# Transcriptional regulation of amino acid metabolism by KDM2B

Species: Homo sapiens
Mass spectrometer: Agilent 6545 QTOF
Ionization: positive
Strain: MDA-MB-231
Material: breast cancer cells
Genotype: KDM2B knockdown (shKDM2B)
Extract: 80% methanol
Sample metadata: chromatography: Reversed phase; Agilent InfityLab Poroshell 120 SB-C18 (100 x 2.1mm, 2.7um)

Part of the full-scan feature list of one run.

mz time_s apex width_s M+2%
180.068 103 1.3e6 7 -
101.003 103 1.1e6 6 -
198.037 103 9.4e5 7 -
221.981 103 7.4e5 6 -
278.116 103 5.2e5 3 -
412.138 103 5.1e5 5 -
650.945 103 3.5e5 6 -
526.180 103 2.5e5 3 -
91.039 103 2.5e5 26 -
302.121 103 2.3e5 4 -
660.141 103 1.8e5 3 -
352.054 104 1.1e6 5 -
80.025 104 7.3e5 5 -
157.035 104 5.5e5 3 -
368.148 104 3.4e5 3 -
135.003 105 9.1e5 4 -
131.034 105 3.3e5 4 -
188.035 105 1.1e6 5 -
241.079 105 1.1e6 5 -
250.037 105 8.7e5 9 -
205.064 105 7.6e5 3 -
544.081 105 3.2e5 4 -
115.075 105 2.1e5 33 -
384.142 105 2.1e5 3 -
294.111 105 2.0e5 4 -
413.417 106 1.0e6 92 -
405.208 106 9.9e5 4 -
169.035 106 8.4e5 4 -
160.144 106 7.0e5 4 -
264.155 106 6.5e5 5 -
322.106 106 5.8e5 6 -
428.436 106 5.4e5 292 -
338.064 106 4.3e5 5 -
608.089 106 2.5e5 10 -
405.008 106 1.8e5 11 -
139.002 107 1.5e6 6 -
444.030 107 6.5e5 16 -
221.059 107 4.0e5 4 -
201.087 107 2.8e5 5 -
158.096 107 1.9e5 4 -
